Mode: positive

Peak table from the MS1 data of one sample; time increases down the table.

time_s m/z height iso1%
908 649.637 2.1e1 -
908 592.570 5.9e1 -
908 138.978 3.8e1 -
908 605.581 2.7e1 -
908 143.068 2.6e1 -
908 497.497 2.1e1 -
908 593.565 2.0e1 -
908 256.914 1.4e1 -
909 145.955 6.6e1 -
909 224.989 1.9e1 -
909 223.988 6.1e1 -
909 512.518 4.9e1 -
909 636.629 3.7e1 -
909 532.484 3.4e1 -
909 559.380 3.2e1 -
909 663.656 2.3e1 -
909 113.513 1.5e1 -
909 167.988 1.4e1 -
909 440.427 1.2e1 -
910 546.498 5.9e1 -
910 558.498 3.5e1 -
910 575.528 2.6e1 -
910 494.461 5.2e1 -
910 632.612 4.2e1 -
910 572.516 3.4e1 -
910 244.887 1.6e1 -
911 552.539 6.3e1 -
911 115.965 5.5e1 -
911 563.530 3.3e1 -
911 117.963 2.6e1 -
911 533.489 2.4e1 -
911 561.528 2.2e1 -
911 494.805 1.7e1 -
911 500.503 1.6e1 -
911 100.010 6.4e1 -
911 554.561 5.8e1 -
911 624.630 4.5e1 -
911 138.976 4.4e1 -
911 551.533 4.1e1 -
911 553.550 3.1e1 -
912 482.470 5.0e1 -
912 632.602 4.8e1 -
912 650.644 4.8e1 -
912 471.325 4.5e1 -
912 284.908 3.6e1 -
912 607.603 3.3e1 -
912 103.955 1.9e1 -
912 718.715 1.4e1 -
912 111.700 1.0e1 -
912 172.981 9.1e0 -
912 594.585 5.9e1 -
912 520.479 5.8e1 -
912 165.989 4.2e1 -
912 101.009 4.1e1 -
912 579.564 3.5e1 -
912 569.576 3.3e1 -
912 649.633 2.8e1 -
912 511.480 2.8e1 -
912 672.641 2.7e1 -
912 625.646 2.4e1 -
912 688.664 1.8e1 -
913 101.069 4.8e1 -
913 591.544 2.2e1 -
913 124.959 2.0e1 -
913 399.303 1.3e1 -
913 515.357 4.6e1 -
913 101.006 3.7e1 -
913 662.652 3.6e1 -
913 595.597 2.7e1 -
914 186.981 5.6e1 -
914 369.294 5.1e1 -
914 506.471 4.8e1 -
914 574.525 4.4e1 -
914 539.528 3.3e1 -
914 113.964 2.3e1 -
914 354.934 1.2e1 -
914 580.569 6.6e1 -
914 494.468 4.9e1 -
914 582.586 4.7e1 -
914 660.640 4.1e1 -
914 484.475 3.2e1 -
914 661.620 2.1e1 -
914 454.805 1.6e1 -
914 756.534 1.0e1 -
915 157.084 5.3e1 -
915 634.626 4.7e1 -
915 610.617 4.3e1 -
915 586.527 3.9e1 55
915 672.630 2.8e1 -
915 100.957 2.2e1 -
915 156.990 2.1e1 -
915 490.441 1.5e1 -
915 734.665 1.0e1 -
916 560.517 6.3e1 -
916 636.642 5.6e1 -
916 622.624 5.1e1 -
916 572.508 3.6e1 -
916 662.640 3.5e1 -
916 631.577 2.1e1 -
916 668.653 1.7e1 -
916 444.464 1.0e1 -
916 484.482 4.3e1 -
916 521.481 3.4e1 -
916 523.494 3.2e1 -
916 644.608 3.1e1 -
916 591.574 2.4e1 -
916 530.461 2.3e1 -
916 117.960 2.1e1 -
916 494.791 1.4e1 -
916 699.663 1.2e1 -
917 498.495 4.2e1 -
917 563.524 3.9e1 -
917 567.560 3.1e1 -
917 513.510 2.2e1 -
917 113.516 1.5e1 -
917 671.628 1.1e1 -
917 223.986 5.9e1 -
917 520.485 5.7e1 -
917 621.610 3.3e1 -
917 469.453 1.3e1 -
918 590.554 5.9e1 -
918 672.639 3.1e1 -
918 101.963 2.1e1 -
918 183.960 1.6e1 -
918 422.345 1.4e1 -
918 496.480 6.3e1 -
918 608.607 6.3e1 -
918 558.496 4.2e1 41
918 581.570 3.2e1 -
918 637.634 3.2e1 -
918 635.616 2.7e1 -
918 483.467 2.0e1 -
918 495.466 1.9e1 -
918 707.476 1.0e1 -
919 243.885 5.8e1 -
919 142.988 4.3e1 -
919 472.340 1.9e1 -
919 519.457 1.4e1 -
919 618.588 6.0e1 -
919 532.482 4.5e1 -
919 589.545 3.3e1 -
919 245.882 2.6e1 -
919 603.562 2.6e1 -
919 117.964 2.4e1 -
919 124.965 1.4e1 -
919 126.962 1.0e1 -
919 111.895 9.1e0 -
920 546.499 5.9e1 43
920 622.613 5.6e1 47
920 511.505 4.6e1 -
920 494.474 4.2e1 -
920 646.628 3.8e1 -
920 594.274 3.8e1 -
920 137.966 2.4e1 -
920 241.882 1.8e1 -
920 728.699 1.6e1 -
920 505.453 1.5e1 -
920 138.980 4.1e1 -
920 541.548 3.5e1 -
920 523.507 3.5e1 -
920 525.518 3.2e1 -
920 666.665 2.7e1 -
920 661.640 2.7e1 -
920 478.443 2.1e1 -
921 568.580 4.9e1 -
921 506.462 4.7e1 -
921 579.566 3.8e1 -
921 156.985 1.9e1 -
921 540.537 6.3e1 -
921 243.881 5.1e1 -
921 607.598 3.9e1 -
921 480.451 3.9e1 -
921 630.590 3.6e1 -
921 146.982 3.3e1 -
921 603.555 3.2e1 -
922 520.474 6.0e1 -
922 549.523 5.1e1 -
922 601.545 2.9e1 -
922 640.579 2.3e1 -
922 516.440 2.2e1 -
922 712.653 1.8e1 -
922 494.809 1.6e1 -
922 663.458 1.2e1 -
922 427.301 6.6e1 25
922 144.980 5.6e1 -
922 521.488 3.9e1 -
922 569.588 2.5e1 -
922 673.628 1.9e1 -
922 654.589 1.9e1 -
922 167.988 1.5e1 -
922 531.461 1.1e1 -
923 624.629 6.2e1 -
923 607.590 3.2e1 -
923 609.605 3.0e1 -
923 642.596 3.0e1 -
923 587.535 2.7e1 -
923 651.657 2.5e1 -
923 413.274 2.1e1 -
923 103.956 2.1e1 -
923 574.527 6.5e1 -
